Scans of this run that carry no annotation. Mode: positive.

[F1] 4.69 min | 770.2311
"Mass","intensity"
"125.9384","39"
"128.9537","40"
"135.0011","40"
"137.0624","52"
"282.9083","40"
"304.1035","41"
"326.0499","44"
"396.1634","38"
"396.8292","37"
"411.1042","46"
"435.3843","42"
"438.0796","53"
"442.0125","57"
"464.7684","34"
"486.1758","49"
"489.9749","45"
"551.8863","37"
"557.8215","41"
"560.9896","45"
"574.8677","46"
"596.1049","44"
"653.1953","46"
"659.0223","48"
"699.2122","100"
"700.1823","39"
"701.1791","43"
"768.1686","43"
"770.2331","92"

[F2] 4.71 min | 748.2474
"Mass","intensity"
"107.9701","24"
"201.1244","79"
"202.1212","19"
"210.0674","24"
"250.8944","24"
"256.1136","18"
"258.0608","100"
"259.0727","23"
"260.0624","17"
"260.9137","13"
"265.0515","17"
"266.1446","14"
"284.1582","16"
"341.1002","19"
"377.9333","18"
"389.0984","36"
"391.0930","15"
"398.8377","21"
"400.8714","17"
"415.9501","16"
"433.1361","21"
"462.8864","15"
"470.0220","21"
"473.9481","18"
"493.7840","18"
"579.1319","18"
"584.7109","18"
"681.1234","15"

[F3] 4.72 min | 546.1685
"Mass","intensity"
"107.0930","41"
"112.0785","100"
"130.0862","51"
"144.0798","36"
"145.8967","35"
"156.9054","52"
"181.1162","33"
"193.0079","44"
"220.9266","35"
"229.0887","40"
"233.0702","50"
"243.0563","69"
"258.0634","83"
"261.0712","37"
"283.0990","60"
"292.1619","41"
"305.0342","41"
"317.1731","35"
"319.0758","40"
"333.2153","33"
"339.1710","57"
"341.2635","35"
"344.4033","41"
"344.8910","36"
"393.1029","58"
"418.8738","35"
"433.0905","45"
"544.3328","41"

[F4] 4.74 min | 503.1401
"Mass","intensity"
"120.0517","23"
"146.0609","100"
"147.0694","21"
"149.0407","29"
"152.0591","24"
"156.0511","21"
"156.0958","23"
"171.0885","25"
"175.0579","27"
"180.0574","23"
"181.0663","36"
"209.0703","22"
"225.0816","22"
"226.0724","24"
"227.0718","55"
"239.0672","32"
"239.7843","23"
"255.0712","24"
"262.0367","23"
"265.0466","33"
"267.0804","24"
"277.0666","22"
"279.0739","36"
"280.0659","21"
"280.0963","22"
"289.0609","42"
"312.9900","25"
"336.0880","29"

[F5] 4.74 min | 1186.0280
"Mass","intensity"
"173.0832","32"
"192.9386","31"
"250.1823","27"
"265.0459","100"
"269.1400","35"
"283.0586","43"
"332.0826","33"
"402.3629","27"
"444.8494","32"
"491.0058","37"
"542.7363","31"
"642.7327","30"
"664.9464","26"
"729.5124","38"
"793.2250","27"
"871.0681","29"
"878.2315","33"
"889.1652","37"
"908.9059","37"
"916.1868","34"
"929.3850","50"
"943.9670","96"
"943.9969","93"
"945.0082","38"
"1016.8362","38"
"1087.9124","48"
"1144.2589","27"
"1171.0952","25"

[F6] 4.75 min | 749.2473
"Mass","intensity"
"104.0581","16"
"106.9509","15"
"169.0794","13"
"180.0356","13"
"201.1252","48"
"202.1272","26"
"206.7715","16"
"216.8101","12"
"250.1729","12"
"258.0627","100"
"259.0611","12"
"260.0635","13"
"265.0450","17"
"267.0901","12"
"284.1580","12"
"286.0612","21"
"311.1757","12"
"358.8495","12"
"389.1032","34"
"390.0836","13"
"391.0849","14"
"392.1128","12"
"398.6546","12"
"401.0904","18"
"402.2751","13"
"417.0959","23"
"481.9409","15"
"527.8080","12"

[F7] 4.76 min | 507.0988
"Mass","intensity"
"105.0575","26"
"110.9856","32"
"120.0422","32"
"135.1584","27"
"146.0594","61"
"148.0720","27"
"155.0657","32"
"161.0458","29"
"177.0625","30"
"182.0658","39"
"210.0674","29"
"226.8979","26"
"227.0359","26"
"243.0719","26"
"255.0096","27"
"255.0891","28"
"265.0094","28"
"265.0461","100"
"266.0540","29"
"267.1489","34"
"283.0570","59"
"284.0912","28"
"284.1650","26"
"289.0530","100"
"290.0566","45"
"310.1061","34"
"311.1268","26"
"505.3407","39"

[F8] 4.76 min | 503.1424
"Mass","intensity"
"106.0677","18"
"120.0453","18"
"132.0435","31"
"144.1682","17"
"146.0614","100"
"147.0692","29"
"148.0382","25"
"156.0512","18"
"171.0834","19"
"174.0572","67"
"181.0679","30"
"192.0650","17"
"202.0526","25"
"227.0697","21"
"228.0766","31"
"239.0724","40"
"255.0613","29"
"266.0927","19"
"271.0505","17"
"272.0541","17"
"279.0640","32"
"280.1998","18"
"283.0571","17"
"284.0890","30"
"289.0599","29"
"310.1039","22"
"336.0897","28"
"337.0840","33"

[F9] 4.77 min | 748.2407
"Mass","intensity"
"104.0501","14"
"179.9717","18"
"191.0442","13"
"201.1204","57"
"242.0551","14"
"243.1029","13"
"247.8176","12"
"258.0617","100"
"259.0627","14"
"260.0625","13"
"265.0495","30"
"266.0570","13"
"271.0472","17"
"281.9215","13"
"298.0702","16"
"299.0331","15"
"332.1663","15"
"342.1172","16"
"344.9725","16"
"347.0346","12"
"389.1100","18"
"398.2776","14"
"476.0652","15"
"485.8730","14"
"486.8870","14"
"504.0892","15"
"512.7820","13"
"543.1310","14"

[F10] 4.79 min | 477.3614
"Mass","intensity"
"111.9649","7"
"134.1584","13"
"180.0626","13"
"226.8921","11"
"242.2380","10"
"244.2868","6"
"250.1785","100"
"251.1186","9"
"251.1819","34"
"252.8120","7"
"253.0335","4"
"253.1950","8"
"298.0945","13"
"326.0501","7"
"342.9094","12"
"350.8792","9"
"354.9659","13"
"373.1280","8"
"411.2875","3"
"432.9419","4"
"446.2155","11"
"449.3489","10"

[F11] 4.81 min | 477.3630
"Mass","intensity"
"152.9170","11"
"181.0654","14"
"185.0481","14"
"189.0248","6"
"221.0924","11"
"249.9472","5"
"250.1804","100"
"250.2149","14"
"250.7369","3"
"251.1776","22"
"252.1350","10"
"304.9509","7"
"330.1629","11"
"338.1675","10"
"342.2718","11"
"393.2175","9"
"430.0434","12"
"447.8690","10"
"454.0396","7"
"455.6526","7"
"477.3688","13"

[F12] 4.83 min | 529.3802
"Mass","intensity"
"123.1177","74"
"124.1089","50"
"139.9409","36"
"140.1465","35"
"156.1381","100"
"178.0462","45"
"185.1210","40"
"234.9577","39"
"250.1917","44"
"283.0385","34"
"295.9843","51"
"301.1532","34"
"304.0580","28"
"304.3531","35"
"308.9152","30"
"320.9270","44"
"323.9397","35"
"335.7048","43"
"342.2626","83"
"344.2627","43"
"360.8731","36"
"361.0093","41"
"368.2683","32"
"403.9014","39"
"450.0994","33"
"482.1287","31"
"482.3877","86"
"504.6071","36"

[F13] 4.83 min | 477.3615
"Mass","intensity"
"127.9339","6"
"178.1126","13"
"179.9658","12"
"188.0763","9"
"223.9483","10"
"237.0430","8"
"238.9805","4"
"250.1763","100"
"251.1528","7"
"251.1906","48"
"251.8062","4"
"251.8725","3"
"271.0568","8"
"271.9783","9"
"274.0633","10"
"291.1692","14"
"295.0058","12"
"301.9966","12"
"381.3300","9"
"405.2064","6"
"475.2789","7"

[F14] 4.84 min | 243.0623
"Mass","intensity"
"128.0631","60"
"144.0820","42"
"154.0165","30"
"156.0571","32"
"157.0571","22"
"158.0940","26"
"168.0612","23"
"170.9661","46"
"171.0832","33"
"172.0556","42"
"180.0836","34"
"184.0493","100"
"185.0560","39"
"187.0820","39"
"198.0702","31"
"199.0713","32"
"231.0568","20"

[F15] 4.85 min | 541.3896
"Mass","intensity"
"131.0481","44"
"189.1040","49"
"197.0212","11"
"210.9307","33"
"256.8817","36"
"259.9500","30"
"314.8696","40"
"321.9374","41"
"337.1606","100"
"338.0428","30"
"338.1489","56"
"339.1708","68"
"339.9447","47"
"395.8303","58"
"424.4728","43"
"431.9272","48"
"433.9428","47"
"437.1340","33"
"444.9712","44"
"445.7693","31"
"466.4386","20"
"485.3682","40"
"498.4919","43"
"512.3040","34"
"521.2109","41"
"527.9271","39"
"538.4100","38"
"539.2320","28"

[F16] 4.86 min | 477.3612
"Mass","intensity"
"106.0451","11"
"138.9187","15"
"148.0704","18"
"187.0242","11"
"194.7759","13"
"208.1935","15"
"241.0750","19"
"242.0927","40"
"243.0810","10"
"246.8846","16"
"250.1786","100"
"251.1842","26"
"252.1822","10"
"257.2614","12"
"272.1557","11"
"274.8878","12"
"283.1028","16"
"284.0809","13"
"285.0949","15"
"298.9228","14"
"331.2236","12"
"332.7684","12"
"339.2698","15"
"379.2769","11"
"390.1133","16"
"423.0306","9"
"449.7534","14"
"475.3485","13"

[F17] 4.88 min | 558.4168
"Mass","intensity"
"174.8920","62"
"175.1422","100"
"190.9285","97"
"198.9563","73"
"220.0369","47"
"251.1812","50"
"268.8038","43"
"273.7504","18"
"273.8031","48"
"274.7821","20"
"307.0849","63"
"333.3714","35"
"335.1107","35"
"337.1066","77"
"339.8419","37"
"343.3365","68"
"359.2417","32"
"361.3800","77"
"387.1196","37"
"389.9954","58"
"390.0818","62"
"442.7906","43"
"453.3016","57"
"475.3105","32"
"489.0584","48"
"496.1793","55"
"525.0134","17"
"529.1899","60"

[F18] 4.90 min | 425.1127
"Mass","intensity"
"169.1648","39"
"173.0151","27"
"180.9608","33"
"224.1718","41"
"227.1221","64"
"249.9274","29"
"254.0822","34"
"255.0993","39"
"269.0160","32"
"278.1909","66"
"280.0563","42"
"368.8645","57"
"374.3548","6"
"397.0865","47"
"423.2271","26"
"425.1153","100"

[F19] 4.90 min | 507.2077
"Mass","intensity"
"120.0771","29"
"121.0701","34"
"121.0854","26"
"123.1154","31"
"142.9067","38"
"167.0874","24"
"174.0849","26"
"185.0913","23"
"202.2432","24"
"203.1046","28"
"215.1146","33"
"216.8775","24"
"229.0976","33"
"231.0992","24"
"232.1079","43"
"239.0883","24"
"243.0220","25"
"243.1039","100"
"244.1092","22"
"270.1205","31"
"271.0941","29"
"272.0985","26"
"274.1721","23"
"288.1392","30"
"289.1249","33"
"301.1292","39"
"342.1320","36"
"343.1537","33"

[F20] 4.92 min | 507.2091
"Mass","intensity"
"120.0837","100"
"125.0709","46"
"128.9536","40"
"155.0161","58"
"183.0822","45"
"203.1075","56"
"231.1089","40"
"243.0987","79"
"250.1761","44"
"252.9161","38"
"254.1013","47"
"261.1066","39"
"266.0147","52"
"269.2087","35"
"270.1140","42"
"271.1015","81"
"282.1086","40"
"288.1195","81"
"291.0980","40"
"301.1465","40"
"322.0085","34"
"342.1348","78"
"343.1394","34"
"355.0555","48"
"367.0397","43"
"425.1211","47"
"448.8676","34"
"505.3360","64"

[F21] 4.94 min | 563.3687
"Mass","intensity"
"104.0135","12"
"135.0044","17"
"140.9576","16"
"146.9994","22"
"158.9694","22"
"175.0394","18"
"185.8719","19"
"207.9896","17"
"212.9357","18"
"215.0874","19"
"216.0605","16"
"280.1695","21"
"302.9485","10"
"309.0587","13"
"318.9863","23"
"323.2309","14"
"331.8722","15"
"344.2885","23"
"371.1730","16"
"436.8260","14"
"437.9582","18"
"445.7859","13"
"497.2172","25"
"501.1660","15"
"534.2933","19"
"544.0538","10"
"561.3625","74"
"563.3749","100"

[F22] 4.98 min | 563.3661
"Mass","intensity"
"176.0600","77"
"221.9394","75"
"224.9084","75"
"249.0063","85"
"263.2173","10"
"263.8603","69"
"284.2118","62"
"299.1155","75"
"305.0759","29"
"310.8739","94"
"316.9886","58"
"328.0437","88"
"328.8877","19"
"333.8076","100"
"352.8537","69"
"360.7939","15"
"387.2059","63"
"395.8778","37"
"404.8781","67"
"479.0790","85"
"503.1732","58"
"506.7512","62"
"523.1090","71"
"527.1226","73"
"548.7436","69"
"550.8296","67"
"560.7770","67"
"561.3562","94"

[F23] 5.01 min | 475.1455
"Mass","intensity"
"99.0046","36"
"119.0702","20"
"120.0408","24"
"146.0587","100"
"146.0838","22"
"153.0656","25"
"174.0544","38"
"181.0644","92"
"182.0750","18"
"209.0646","31"
"225.0486","38"
"226.0646","53"
"227.0731","42"
"228.0753","29"
"235.1163","23"
"239.0708","72"
"240.0738","32"
"251.0581","21"
"251.1969","18"
"255.0616","31"
"265.0534","22"
"279.0677","64"
"284.0953","26"
"298.1007","24"
"310.1166","24"
"311.1161","19"
"316.9105","19"
"391.1752","19"

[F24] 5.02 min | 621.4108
"Mass","intensity"
"130.0679","14"
"222.9159","9"
"230.1229","12"
"257.1049","13"
"258.9143","10"
"288.6816","13"
"311.1299","14"
"329.9315","15"
"335.1725","8"
"342.8423","10"
"345.1013","10"
"359.4264","15"
"363.7029","9"
"367.2758","11"
"368.0429","13"
"375.9621","12"
"406.9550","10"
"408.3293","10"
"422.4492","18"
"422.7848","18"
"446.8454","12"
"452.8354","11"
"487.3299","11"
"495.2440","9"
"502.7711","14"
"522.3806","13"
"560.1594","10"
"621.4148","100"

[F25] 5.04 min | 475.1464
"Mass","intensity"
"104.0581","9"
"120.0401","9"
"126.0879","9"
"132.0457","12"
"133.0539","8"
"133.1251","9"
"136.9272","9"
"146.0605","100"
"146.1127","8"
"147.0564","8"
"150.0558","9"
"156.9125","11"
"174.0543","21"
"175.0588","11"
"181.0620","12"
"182.0693","16"
"185.0506","9"
"197.0575","11"
"226.0650","12"
"227.0698","20"
"236.0665","12"
"239.0717","61"
"240.0634","11"
"253.1978","9"
"279.0631","13"
"284.0939","22"
"297.0764","24"
"299.0741","9"

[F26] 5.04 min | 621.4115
"Mass","intensity"
"213.1071","3"
"220.1284","2"
"220.2791","3"
"220.9383","3"
"224.9144","3"
"237.1166","3"
"292.8970","2"
"322.0511","2"
"322.2155","2"
"331.2126","3"
"342.1647","3"
"373.0466","4"
"410.1493","3"
"412.4744","3"
"422.8463","2"
"448.3109","3"
"452.8779","3"
"470.6994","3"
"472.8782","3"
"473.7745","3"
"482.0457","2"
"518.3763","4"
"547.9557","3"
"565.1545","3"
"583.2868","3"
"603.3763","2"
"612.9227","2"
"621.4169","100"

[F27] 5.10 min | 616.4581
"Mass","intensity"
"109.8457","67"
"156.9525","37"
"194.9177","67"
"221.1456","76"
"244.1310","52"
"252.1760","9"
"272.9970","43"
"284.1548","50"
"291.1184","59"
"300.9427","93"
"306.7747","48"
"308.0170","70"
"312.8211","70"
"343.0564","46"
"353.7292","56"
"354.8568","56"
"384.8323","61"
"409.0580","52"
"427.0479","81"
"428.8554","74"
"507.1322","91"
"513.7919","100"
"547.2761","33"
"551.1100","54"
"590.0989","70"
"593.1100","48"

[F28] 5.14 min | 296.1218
"Mass","intensity"
"109.9917","91"
"114.9966","35"
"115.0542","36"
"117.0611","48"
"121.0263","42"
"130.0668","49"
"133.0107","79"
"142.0142","54"
"143.0494","42"
"144.0773","32"
"147.1611","46"
"151.0153","43"
"154.0820","80"
"160.0298","100"
"160.9572","33"
"163.0217","43"
"165.0750","67"
"169.0406","66"
"181.0675","43"
"182.0736","37"
"189.0438","60"
"197.0618","41"
"212.0392","32"
"212.9241","54"
"226.0648","77"
"233.0488","39"
"239.0496","55"
"287.3205","49"

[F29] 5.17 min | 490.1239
"Mass","intensity"
"118.0647","34"
"130.0644","60"
"142.0691","67"
"144.0810","62"
"146.0670","42"
"157.1021","38"
"158.0807","53"
"170.0596","73"
"171.0943","42"
"182.0549","32"
"182.1059","31"
"188.0690","43"
"189.0728","47"
"197.0384","100"
"200.0950","35"
"210.0616","34"
"215.0483","85"
"216.0550","42"
"233.0598","66"
"239.0492","36"
"239.0663","47"
"242.0736","34"
"257.0413","31"
"277.0966","34"
"377.1674","36"
"424.0998","58"
"426.1453","43"
"426.1927","31"

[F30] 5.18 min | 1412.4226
"Mass","intensity"
"118.0668","9"
"130.0664","18"
"142.0709","11"
"144.0838","20"
"152.0616","11"
"173.9064","9"
"183.0857","10"
"184.0783","13"
"188.0720","44"
"200.0960","19"
"201.1077","11"
"239.0783","9"
"245.0960","16"
"304.9820","10"
"331.4012","11"
"354.0929","13"
"363.2327","10"
"411.3516","11"
"425.1512","100"
"426.1546","29"
"427.1460","15"
"471.1525","97"
"472.1617","60"
"515.1208","26"
"516.1281","14"
"921.6472","10"
"994.1799","9"
"1395.6307","13"

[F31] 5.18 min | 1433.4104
"Mass","intensity"
"181.0733","9"
"189.0767","9"
"306.0849","8"
"307.0623","17"
"365.3334","13"
"421.9875","8"
"425.1519","11"
"471.1491","9"
"472.0348","8"
"483.1434","9"
"486.1667","8"
"491.8707","15"
"491.9370","11"
"492.9086","12"
"493.1397","100"
"494.1426","41"
"495.1389","18"
"496.7072","11"
"497.1242","9"
"505.8287","10"
"510.6746","11"
"515.1063","14"
"516.1384","10"
"531.1056","9"
"596.9356","10"
"784.0032","8"
"1008.2740","16"
"1221.1417","10"

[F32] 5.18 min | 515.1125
"Mass","intensity"
"146.0646","41"
"155.0260","47"
"203.9078","39"
"223.0830","100"
"224.0887","44"
"231.0358","43"
"239.1037","15"
"244.0222","48"
"244.9745","24"
"247.0379","44"
"248.0494","36"
"249.0629","22"
"262.0304","15"
"271.0274","38"
"281.1432","34"
"283.0252","35"
"337.0738","30"
"460.0303","38"
"473.2030","23"
"511.9708","33"
"512.3221","27"
"512.3582","34"

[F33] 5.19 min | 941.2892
"Mass","intensity"
"107.9680","8"
"127.0575","8"
"128.9581","8"
"130.0649","17"
"144.0836","18"
"158.0815","16"
"159.0953","8"
"159.1167","9"
"170.0565","15"
"171.0572","11"
"183.0875","9"
"185.0696","17"
"188.0722","32"
"189.0724","11"
"200.0931","8"
"226.9607","10"
"227.0906","9"
"239.0674","30"
"391.1085","8"
"425.1494","100"
"426.1546","23"
"427.1460","8"
"428.1589","9"
"454.1484","8"
"471.1507","26"
"473.1726","13"
"707.9352","9"
"795.6653","9"

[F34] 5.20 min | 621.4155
"Mass","intensity"
"130.0838","8"
"131.0732","26"
"142.0775","19"
"157.0771","20"
"197.0407","16"
"223.0854","14"
"247.0473","17"
"256.1135","23"
"282.8946","11"
"289.1452","14"
"292.1107","7"
"296.9576","24"
"315.7956","17"
"330.9881","14"
"377.0514","22"
"399.0044","22"
"453.9333","25"
"497.8033","20"
"515.1188","16"
"518.8795","17"
"529.9823","23"
"541.1709","19"
"543.0748","18"
"573.1696","25"
"578.0975","22"
"619.3984","100"
"619.4938","16"
"621.4213","88"

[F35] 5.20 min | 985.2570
"Mass","intensity"
"165.0049","43"
"192.9414","35"
"196.8704","26"
"223.0795","32"
"249.0660","45"
"301.2155","35"
"303.8360","42"
"427.1135","34"
"461.7051","27"
"501.4602","31"
"502.8606","40"
"515.1214","100"
"516.1321","40"
"578.1023","28"
"588.0843","28"
"651.1361","30"
"654.5382","39"
"683.7748","28"
"686.9740","50"
"721.0223","45"
"731.0031","31"
"762.8539","41"
"799.6901","28"
"845.0377","38"
"860.9882","39"
"897.9227","28"
"922.0458","30"
"943.9675","31"

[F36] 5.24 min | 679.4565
"Mass","intensity"
"132.0799","16"
"136.0691","18"
"158.0564","24"
"203.0733","23"
"209.9518","19"
"218.0401","19"
"237.1502","30"
"239.1190","25"
"261.0227","18"
"273.1447","16"
"308.1949","19"
"310.1127","19"
"390.1603","17"
"400.1381","22"
"436.1814","19"
"448.8714","22"
"458.1650","18"
"461.1619","18"
"462.0257","30"
"480.1378","36"
"485.0786","18"
"510.1526","16"
"534.0448","19"
"542.1010","22"
"552.1193","16"
"552.2081","18"
"622.9362","21"
"679.4575","100"

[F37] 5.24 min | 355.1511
"Mass","intensity"
"105.0329","16"
"133.0275","35"
"134.0336","38"
"147.0838","16"
"148.0558","24"
"157.0571","15"
"163.0400","100"
"163.0674","25"
"166.0858","20"
"170.0746","15"
"176.9219","20"
"179.0807","19"
"182.0628","17"
"197.0658","21"
"206.0737","20"
"213.0983","23"
"223.0675","16"
"226.0709","14"
"239.0759","14"
"251.1181","16"
"253.0488","14"
"253.0868","17"
"254.0567","22"
"255.0621","15"
"255.0983","15"
"261.0967","17"
"267.0658","17"
"269.0788","33"

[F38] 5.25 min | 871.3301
"Mass","intensity"
"120.0825","10"
"131.0458","3"
"132.0804","32"
"133.0846","5"
"178.0829","5"
"215.1055","6"
"230.0932","6"
"231.1024","9"
"243.1019","26"
"244.1084","3"
"271.1006","7"
"390.1710","43"
"391.1725","10"
"436.1756","100"
"437.1827","21"
"438.1814","5"

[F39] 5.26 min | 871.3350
"Mass","intensity"
"120.0816","13"
"132.0813","42"
"133.0842","5"
"161.0832","3"
"178.0854","4"
"215.1085","4"
"231.1024","11"
"243.1033","25"
"244.1045","4"
"271.0980","5"
"390.1711","42"
"391.1758","12"
"436.1768","100"
"437.1790","26"
"438.1813","7"

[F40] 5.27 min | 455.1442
"Mass","intensity"
"103.0576","18"
"117.0525","17"
"117.0746","17"
"120.0800","21"
"130.0701","18"
"131.0607","17"
"132.0820","100"
"174.0665","19"
"176.0441","17"
"178.0780","18"
"184.0707","18"
"185.0983","28"
"190.0137","17"
"213.0315","17"
"215.1060","31"
"216.1159","20"
"231.1008","16"
"243.1044","44"
"247.0753","17"
"254.0725","17"
"289.9817","17"
"301.0348","24"
"303.0523","18"
"320.0575","24"
"323.0698","22"
"379.1318","16"
"397.1201","16"
"397.1437","16"

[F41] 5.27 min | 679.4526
"Mass","intensity"
"133.0745","3"
"181.0679","4"
"186.0917","3"
"245.0802","3"
"269.0256","3"
"292.0290","4"
"299.0431","3"
"309.2476","4"
"311.0784","6"
"348.0842","3"
"375.0635","3"
"390.1521","4"
"390.1741","6"
"391.1674","3"
"401.1700","3"
"410.2218","4"
"419.1219","3"
"436.1713","3"
"449.1456","4"
"458.1568","12"
"459.1647","6"
"460.1794","3"
"474.1340","3"
"537.1263","3"
"603.3224","3"
"627.2604","3"
"629.1011","3"
"679.4621","100"

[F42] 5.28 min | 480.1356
"Mass","intensity"
"130.0656","41"
"130.0815","61"
"142.0561","45"
"149.0576","43"
"165.0917","61"
"183.0794","50"
"184.0703","76"
"185.1020","53"
"186.0917","58"
"197.0379","41"
"206.0109","40"
"206.0480","41"
"208.0327","100"
"225.0038","55"
"230.0987","46"
"252.0562","40"
"267.8484","43"
"274.0468","52"
"276.0636","36"
"288.0800","60"
"291.0095","48"
"309.0306","39"
"377.0706","48"
"392.1679","50"
"405.0621","41"
"435.2259","50"
"436.2895","37"
"478.1034","42"

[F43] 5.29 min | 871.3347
"Mass","intensity"
"120.0797","27"
"132.0045","5"
"132.0798","46"
"133.0831","7"
"141.8901","6"
"150.0897","6"
"161.0824","8"
"178.0882","6"
"215.1051","14"
"230.0957","6"
"231.1023","11"
"243.1032","31"
"244.1040","8"
"245.1021","9"
"265.7354","6"
"271.0974","20"
"325.1301","6"
"333.1585","6"
"376.7576","6"
"383.7279","5"
"390.1714","53"
"391.1702","7"
"436.1760","100"
"437.1798","48"
"438.1689","9"
"439.1794","6"
"439.2086","6"
"502.5927","6"

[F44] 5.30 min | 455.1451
"Mass","intensity"
"117.0697","52"
"132.0757","80"
"147.0428","40"
"149.0627","45"
"161.0809","36"
"172.0399","35"
"175.0052","45"
"184.0718","29"
"190.0247","30"
"197.1301","30"
"202.9939","48"
"215.1165","100"
"224.0644","30"
"243.0946","76"
"297.9118","42"
"305.0236","42"
"307.8596","51"
"310.7755","36"
"311.0882","41"
"319.0522","64"
"371.0656","40"
"388.1109","35"
"390.1643","41"
"401.8280","49"
"406.1203","37"
"406.1470","38"
"407.1478","42"
"410.1331","38"

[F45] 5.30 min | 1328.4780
"Mass","intensity"
"294.1791","32"
"458.1550","100"
"458.1849","85"
"459.1767","38"
"460.1538","39"
"467.2598","39"
"480.1293","33"
"481.1499","41"
"495.8334","32"
"529.1210","37"
"531.0778","33"
"614.0613","32"
"614.1008","41"
"636.1044","41"
"708.0144","33"
"714.0327","34"
"811.0710","42"
"888.9750","38"
"896.9625","41"
"937.2710","35"
"971.4120","45"
"1112.0845","32"
"1131.4290","40"
"1143.1884","41"
"1199.1863","33"
"1232.4690","42"
"1250.2450","33"
"1293.0977","35"

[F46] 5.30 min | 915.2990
"Mass","intensity"
"107.9659","29"
"118.0668","34"
"119.9405","24"
"120.9869","27"
"322.2118","22"
"323.0877","43"
"390.1682","30"
"394.8606","27"
"430.1213","37"
"436.1792","51"
"464.9952","23"
"480.1370","100"
"481.1448","45"
"492.1176","24"
"509.1103","29"
"538.1000","23"
"566.8163","25"
"596.9012","25"
"599.0427","35"
"648.1429","30"
"680.1104","34"
"699.1190","29"
"720.6854","22"
"747.0986","26"
"789.9882","24"
"795.9009","34"
"822.1389","35"
"884.2222","28"

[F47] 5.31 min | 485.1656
"Mass","intensity"
"117.0633","16"
"130.0652","100"
"132.0777","21"
"142.0727","15"
"144.0799","57"
"146.0607","40"
"156.9374","15"
"157.0752","30"
"158.0838","80"
"159.0857","32"
"170.0603","29"
"172.0939","16"
"179.0116","14"
"183.0929","33"
"185.0697","25"
"188.0716","45"
"195.0824","22"
"195.1038","15"
"219.8982","21"
"224.0764","17"
"240.0699","20"
"241.0966","16"
"253.0826","25"
"254.0789","24"
"254.9045","16"
"281.0839","14"
"350.8748","15"
"439.1697","21"

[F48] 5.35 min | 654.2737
"Mass","intensity"
"104.0561","22"
"106.0737","23"
"120.0835","56"
"132.0844","21"
"135.0055","23"
"160.1779","20"
"162.0930","24"
"166.0859","40"
"174.0849","21"
"192.1211","22"
"216.1073","22"
"232.9181","20"
"233.1794","26"
"237.1239","66"
"238.1259","25"
"243.1041","37"
"244.1106","24"
"253.1091","19"
"273.1053","23"
"287.1518","22"
"363.1945","22"
"390.1653","54"
"391.1754","20"
"408.2329","20"
"437.1964","100"
"438.2010","62"
"493.1514","23"
"566.2621","24"

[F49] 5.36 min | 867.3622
"Mass","intensity"
"393.8802","3"
"437.1933","5"
"446.9842","3"
"453.0974","4"
"453.1678","100"
"454.1719","17"
"455.1703","16"
"456.1835","4"

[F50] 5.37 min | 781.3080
"Mass","intensity"
"120.0822","17"
"162.0625","18"
"213.8660","26"
"223.0912","18"
"225.7508","24"
"288.0225","17"
"304.1100","14"
"330.1122","21"
"367.1175","19"
"367.1575","15"
"371.8940","15"
"377.9367","14"
"419.1707","16"
"420.8921","15"
"423.8740","18"
"437.1921","100"
"438.0913","20"
"438.1999","76"
"471.1958","18"
"530.8162","17"
"558.7188","16"
"565.1116","14"
"576.7532","17"
"593.4536","21"
"611.7601","23"
"613.1047","15"
"623.0950","15"
"703.2507","18"

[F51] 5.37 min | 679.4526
"Mass","intensity"
"168.0612","11"
"228.8836","10"
"244.0903","14"
"248.9779","13"
"289.8528","18"
"299.2702","11"
"363.0161","11"
"373.2348","9"
"380.0135","12"
"389.1427","12"
"389.2605","12"
"402.1830","14"
"433.7405","9"
"437.1869","22"
"437.2377","12"
"438.2062","15"
"439.2001","19"
"452.2087","11"
"466.7134","17"
"499.7054","15"
"567.7310","16"
"614.9443","10"
"640.7358","10"
"657.4638","12"
"676.2479","19"
"677.2572","10"
"677.4293","10"
"679.4600","100"

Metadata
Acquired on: maXis
Preparation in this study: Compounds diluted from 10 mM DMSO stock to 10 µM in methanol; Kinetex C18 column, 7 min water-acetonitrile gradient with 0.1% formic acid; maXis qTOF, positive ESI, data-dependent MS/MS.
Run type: standard
Method: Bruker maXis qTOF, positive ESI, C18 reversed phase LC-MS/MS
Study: NIH Natural Products Library
Accession: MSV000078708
